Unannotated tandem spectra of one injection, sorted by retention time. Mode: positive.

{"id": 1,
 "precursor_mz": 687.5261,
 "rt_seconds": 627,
 "masses": [685.445, 685.558, 687.526],
 "heights": [1, 1, 100]}

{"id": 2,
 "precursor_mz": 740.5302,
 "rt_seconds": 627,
 "masses": [317.213, 460.289, 461.289, 462.299, 606.524, 673.488, 674.494, 675.510, 680.550, 699.501, 700.506, 701.513, 703.519, 736.556, 737.560, 737.998, 738.493, 738.568, 739.006, 740.531],
 "heights": [2, 18, 6, 2, 1, 8, 4, 1, 1, 9, 5, 6, 1, 1, 10, 2, 1, 4, 1, 100]}

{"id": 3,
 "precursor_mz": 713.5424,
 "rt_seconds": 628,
 "masses": [309.262, 355.229, 355.270, 417.250, 463.289, 601.423, 651.518, 652.510, 673.490, 674.490, 675.494, 711.561, 713.542],
 "heights": [1, 1, 1, 1, 1, 1, 1, 1, 6, 8, 2, 1, 100]}

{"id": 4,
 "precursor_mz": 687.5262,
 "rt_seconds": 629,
 "masses": [89.061, 309.280, 684.539, 685.406, 685.435, 685.500, 685.565, 687.526],
 "heights": [1, 2, 2, 2, 3, 3, 6, 100]}

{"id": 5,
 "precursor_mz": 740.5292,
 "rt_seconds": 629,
 "masses": [436.292, 460.283, 461.287, 673.490, 675.512, 699.507, 700.506, 701.508, 720.562, 721.555, 722.571, 737.485, 737.560, 738.573, 740.532],
 "heights": [14, 8, 6, 7, 5, 15, 6, 5, 28, 9, 4, 4, 7, 100, 57]}

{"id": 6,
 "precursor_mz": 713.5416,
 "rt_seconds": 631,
 "masses": [675.495, 676.504, 694.674, 711.587, 713.543],
 "heights": [2, 1, 1, 1, 100]}

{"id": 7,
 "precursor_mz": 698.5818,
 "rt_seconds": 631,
 "masses": [121.103, 135.119, 147.118, 149.134, 158.083, 159.119, 161.136, 187.153, 201.165, 215.183, 229.160, 229.200, 243.215, 252.163, 266.181, 304.194, 318.210, 321.262, 322.263, 323.275, 339.272, 340.277, 341.288, 342.291, 414.304, 415.309, 416.320, 417.326],
 "heights": [5, 6, 7, 7, 15, 6, 7, 6, 20, 19, 9, 6, 5, 10, 5, 6, 8, 17, 5, 21, 45, 10, 23, 6, 100, 48, 48, 12]}

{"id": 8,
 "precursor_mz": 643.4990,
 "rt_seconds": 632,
 "masses": [107.088, 149.133, 150.139, 161.135, 163.151, 177.170, 229.198, 277.221, 309.284, 321.263, 357.281, 358.286, 359.289, 640.502, 641.540, 643.500],
 "heights": [1, 2, 1, 1, 1, 1, 1, 2, 4, 1, 6, 6, 2, 1, 4, 100]}

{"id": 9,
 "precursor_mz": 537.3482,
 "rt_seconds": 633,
 "masses": [252.270, 253.275, 264.272, 265.275, 268.272, 270.281, 282.283, 283.285, 296.296, 355.074, 520.519, 537.347],
 "heights": [14, 2, 73, 9, 2, 4, 27, 4, 3, 3, 6, 100]}

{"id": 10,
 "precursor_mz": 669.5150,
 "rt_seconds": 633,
 "masses": [165.095, 606.552, 667.414, 667.470, 669.516],
 "heights": [1, 1, 1, 1, 100]}

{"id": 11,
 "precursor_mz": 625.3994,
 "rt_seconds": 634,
 "masses": [477.994, 540.013, 558.024, 622.036, 623.039, 625.401],
 "heights": [5, 11, 4, 100, 27, 42]}

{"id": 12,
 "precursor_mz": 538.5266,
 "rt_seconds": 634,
 "masses": [252.272, 264.273, 265.275, 282.283, 283.286, 520.513, 522.529, 536.328, 538.519],
 "heights": [6, 100, 17, 36, 9, 7, 5, 5, 11]}

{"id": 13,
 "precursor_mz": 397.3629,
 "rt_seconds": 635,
 "masses": [90.978, 174.116, 186.117, 187.125, 188.129, 199.126, 200.134, 213.142, 382.338, 383.345, 397.363],
 "heights": [1, 2, 3, 40, 8, 2, 3, 2, 5, 2, 100]}

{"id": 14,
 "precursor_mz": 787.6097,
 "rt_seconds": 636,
 "masses": [187.039, 188.042, 623.561, 624.561, 675.515, 787.608],
 "heights": [100, 11, 13, 6, 3, 50]}

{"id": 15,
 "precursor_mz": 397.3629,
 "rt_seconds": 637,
 "masses": [186.117, 187.125, 188.128, 199.128, 200.131, 213.140, 382.341, 383.343, 397.363],
 "heights": [3, 51, 9, 3, 3, 3, 6, 3, 100]}

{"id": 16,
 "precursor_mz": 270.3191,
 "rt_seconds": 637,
 "masses": [184.207, 186.224, 187.226, 254.251, 270.319],
 "heights": [5, 43, 7, 9, 100]}

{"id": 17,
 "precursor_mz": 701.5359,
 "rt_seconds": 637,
 "masses": [223.063, 321.255, 414.306, 419.271, 460.288, 562.517, 639.506, 657.403, 680.610, 699.502, 699.580, 701.535],
 "heights": [2, 2, 4, 3, 4, 3, 3, 2, 3, 12, 6, 100]}

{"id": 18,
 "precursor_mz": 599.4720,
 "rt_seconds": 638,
 "masses": [314.294, 596.531, 597.360, 597.517, 599.472],
 "heights": [5, 6, 5, 29, 100]}

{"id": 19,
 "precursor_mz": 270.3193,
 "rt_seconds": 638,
 "masses": [102.128, 158.191, 184.204, 186.224, 270.319],
 "heights": [6, 4, 4, 36, 100]}

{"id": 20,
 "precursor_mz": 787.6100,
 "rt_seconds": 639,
 "masses": [187.039, 188.042, 205.049, 623.559, 624.562, 675.502, 785.590, 787.610],
 "heights": [100, 10, 7, 13, 8, 4, 7, 55]}

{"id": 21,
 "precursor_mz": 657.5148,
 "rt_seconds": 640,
 "masses": [107.088, 135.119, 149.133, 188.154, 189.169, 240.165, 241.198, 323.281, 324.280, 341.292, 342.291, 416.320, 417.320, 418.329, 655.547, 657.513],
 "heights": [1, 1, 1, 1, 1, 1, 1, 4, 2, 4, 1, 12, 3, 2, 3, 100]}

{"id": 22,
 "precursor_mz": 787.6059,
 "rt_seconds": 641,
 "masses": [187.039, 188.042, 623.563, 624.562, 675.495, 743.494, 785.596, 787.610],
 "heights": [100, 14, 14, 6, 3, 3, 5, 56]}

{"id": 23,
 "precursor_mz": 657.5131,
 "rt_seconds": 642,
 "masses": [76.039, 131.088, 173.138, 201.160, 323.279, 341.286, 342.287, 416.318, 417.326, 590.517, 654.616, 655.460, 655.538, 657.514],
 "heights": [6, 5, 7, 5, 11, 21, 11, 17, 5, 6, 5, 6, 14, 100]}

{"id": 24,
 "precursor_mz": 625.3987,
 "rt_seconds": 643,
 "masses": [393.975, 455.994, 477.997, 540.013, 541.011, 558.023, 622.035, 623.040, 625.401],
 "heights": [6, 3, 5, 12, 3, 3, 100, 26, 70]}

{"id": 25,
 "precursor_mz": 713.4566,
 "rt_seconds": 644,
 "masses": [80.948, 123.117, 158.079, 177.128, 189.128, 211.148, 215.183, 217.194, 243.181, 278.179, 304.193, 318.209, 321.264, 332.228, 339.274, 341.293, 414.307, 415.310, 416.309, 653.517, 654.503, 655.526, 675.501, 676.499, 710.165, 710.552, 711.472, 713.453],
 "heights": [9, 2, 3, 2, 2, 3, 5, 2, 4, 2, 2, 2, 4, 2, 9, 2, 20, 4, 2, 7, 2, 2, 13, 6, 2, 2, 4, 100]}

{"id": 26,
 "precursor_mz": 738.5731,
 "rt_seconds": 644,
 "masses": [80.950, 95.089, 187.037, 317.212, 318.215, 319.226, 359.302, 360.300, 419.262, 446.316, 447.325, 454.293, 571.541, 663.541, 669.438, 675.498, 676.505, 677.499, 679.535, 701.517, 702.513, 703.509, 735.452, 735.501, 736.504, 736.579, 736.635, 738.575],
 "heights": [3, 1, 3, 25, 3, 1, 3, 2, 2, 2, 1, 2, 1, 2, 2, 6, 3, 2, 2, 8, 3, 1, 2, 3, 3, 2, 2, 100]}

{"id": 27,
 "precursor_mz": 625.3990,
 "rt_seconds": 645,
 "masses": [393.979, 477.992, 540.012, 558.022, 622.036, 623.040, 625.398],
 "heights": [4, 3, 10, 3, 100, 28, 54]}

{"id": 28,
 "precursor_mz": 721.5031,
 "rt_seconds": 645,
 "masses": [419.259, 675.502, 676.504, 677.504],
 "heights": [13, 100, 47, 11]}

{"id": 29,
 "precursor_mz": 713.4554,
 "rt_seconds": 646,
 "masses": [80.949, 101.070, 145.105, 158.081, 161.138, 201.168, 203.147, 211.152, 212.129, 215.183, 229.160, 229.197, 252.160, 292.197, 321.265, 339.273, 359.297, 414.303, 415.306, 419.262, 653.518, 654.525, 655.532, 675.499, 676.508, 677.508, 711.485, 713.453],
 "heights": [9, 2, 2, 2, 2, 2, 2, 3, 2, 2, 2, 2, 2, 3, 6, 7, 2, 25, 6, 3, 10, 4, 3, 35, 15, 3, 3, 100]}

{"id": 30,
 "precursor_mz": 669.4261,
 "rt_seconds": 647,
 "masses": [667.412, 667.552, 669.426],
 "heights": [1, 9, 100]}

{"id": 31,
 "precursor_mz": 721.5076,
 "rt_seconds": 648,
 "masses": [419.259, 420.263, 675.501, 676.506, 677.507, 685.446],
 "heights": [18, 5, 100, 41, 9, 10]}

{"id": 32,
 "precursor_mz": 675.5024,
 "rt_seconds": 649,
 "masses": [301.219, 419.258, 420.263, 672.434, 672.621, 673.542, 675.501],
 "heights": [4, 39, 9, 4, 4, 5, 100]}

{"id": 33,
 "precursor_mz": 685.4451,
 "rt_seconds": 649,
 "masses": [682.611, 683.517, 683.554, 685.444],
 "heights": [1, 1, 1, 100]}

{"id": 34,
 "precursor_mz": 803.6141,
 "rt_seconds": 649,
 "masses": [675.502, 676.501, 733.466, 801.508, 803.612],
 "heights": [27, 9, 9, 100, 98]}

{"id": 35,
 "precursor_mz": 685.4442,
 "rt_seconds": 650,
 "masses": [685.444],
 "heights": [100]}

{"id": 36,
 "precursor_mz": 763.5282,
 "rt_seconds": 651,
 "masses": [101.072, 102.073, 701.519, 702.523, 759.585, 760.588, 761.479, 761.588],
 "heights": [100, 4, 16, 11, 13, 59, 5, 18]}

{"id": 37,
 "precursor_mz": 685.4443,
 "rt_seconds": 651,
 "masses": [685.444],
 "heights": [100]}

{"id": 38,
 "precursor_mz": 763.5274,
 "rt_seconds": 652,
 "masses": [101.072, 102.075, 419.266, 701.521, 702.521, 703.519, 759.585, 760.478, 760.589, 761.595],
 "heights": [100, 5, 3, 19, 13, 4, 5, 3, 28, 6]}

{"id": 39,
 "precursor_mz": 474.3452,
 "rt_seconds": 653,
 "masses": [208.046, 209.050, 210.054, 471.337, 474.346],
 "heights": [14, 6, 1, 1, 100]}

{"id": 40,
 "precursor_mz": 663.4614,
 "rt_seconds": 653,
 "masses": [293.212, 383.144, 439.207, 440.219, 495.271, 496.279, 497.281, 551.337, 552.340, 553.334, 607.396, 608.403, 660.524, 660.579, 663.466],
 "heights": [3, 14, 41, 11, 100, 30, 9, 72, 27, 5, 35, 21, 4, 3, 18]}

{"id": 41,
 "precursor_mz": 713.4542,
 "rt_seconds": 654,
 "masses": [82.946, 311.294, 419.260, 497.292, 653.514, 675.507, 676.506, 710.168, 713.452],
 "heights": [2, 3, 3, 2, 3, 8, 4, 3, 100]}

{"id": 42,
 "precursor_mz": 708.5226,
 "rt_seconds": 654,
 "masses": [165.092, 311.297, 439.202, 495.272, 496.274, 551.337, 552.348, 607.397, 608.399, 609.422, 637.524, 638.526, 653.516, 663.467, 675.498, 676.517, 706.158, 706.493, 706.824, 707.014],
 "heights": [11, 39, 10, 52, 18, 32, 13, 26, 16, 9, 56, 23, 8, 18, 31, 10, 80, 100, 61, 12]}

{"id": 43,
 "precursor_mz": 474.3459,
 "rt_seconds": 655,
 "masses": [208.045, 209.052, 210.052, 474.346],
 "heights": [15, 6, 1, 100]}

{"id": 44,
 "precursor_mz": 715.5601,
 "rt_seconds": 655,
 "masses": [460.295, 713.454, 713.551, 713.603, 715.555],
 "heights": [2, 50, 2, 2, 100]}

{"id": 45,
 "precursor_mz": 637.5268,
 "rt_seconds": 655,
 "masses": [175.151, 229.197, 268.307, 357.284, 634.411, 635.140, 635.418, 637.523],
 "heights": [5, 4, 6, 12, 4, 5, 5, 100]}

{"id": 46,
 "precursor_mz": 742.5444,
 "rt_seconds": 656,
 "masses": [109.102, 165.094, 317.213, 318.218, 419.261, 460.285, 461.285, 462.290, 675.505, 676.504, 701.513, 702.533, 703.525, 739.581, 740.515, 740.629, 742.543],
 "heights": [1, 1, 3, 1, 1, 19, 8, 1, 1, 1, 4, 1, 1, 1, 1, 1, 100]}

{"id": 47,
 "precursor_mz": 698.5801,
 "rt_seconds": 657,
 "masses": [76.040, 109.102, 135.118, 149.133, 158.083, 161.135, 163.150, 175.150, 177.167, 189.165, 191.146, 201.164, 203.182, 213.167, 215.182, 217.195, 226.146, 240.162, 280.194, 306.213, 323.276, 324.277, 341.288, 342.292, 416.320, 417.323, 418.325, 419.260],
 "heights": [5, 3, 6, 6, 7, 3, 4, 4, 3, 7, 4, 4, 4, 4, 4, 3, 3, 4, 4, 4, 33, 8, 42, 13, 100, 27, 5, 5]}

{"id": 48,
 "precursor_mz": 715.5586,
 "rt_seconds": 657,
 "masses": [460.286, 461.290, 713.454, 715.557],
 "heights": [25, 10, 100, 36]}

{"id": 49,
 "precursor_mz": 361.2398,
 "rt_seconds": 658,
 "masses": [361.152, 361.239],
 "heights": [10, 100]}

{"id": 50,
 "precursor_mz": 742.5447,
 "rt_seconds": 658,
 "masses": [317.212, 460.287, 461.290, 462.294, 701.518, 702.512, 739.572, 739.612, 742.543],
 "heights": [1, 24, 7, 1, 3, 1, 1, 1, 100]}

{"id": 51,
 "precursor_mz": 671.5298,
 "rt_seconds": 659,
 "masses": [121.104, 135.120, 149.134, 158.084, 163.150, 177.129, 177.167, 191.145, 213.168, 227.182, 245.193, 323.278, 324.280, 341.286, 342.293, 416.321, 417.326, 418.324, 669.427, 669.574, 671.530],
 "heights": [1, 2, 3, 2, 3, 1, 1, 1, 2, 2, 1, 12, 3, 15, 5, 32, 6, 1, 40, 2, 100]}

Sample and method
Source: Homo sapiens
MS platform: maXis
Preparation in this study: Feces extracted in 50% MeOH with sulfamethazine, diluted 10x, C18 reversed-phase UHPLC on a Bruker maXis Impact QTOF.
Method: C18 RP-UHPLC, Bruker maXis Impact
Treatment: no buffer
Clinical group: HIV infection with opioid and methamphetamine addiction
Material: feces
Extract: 50% methanol
Study: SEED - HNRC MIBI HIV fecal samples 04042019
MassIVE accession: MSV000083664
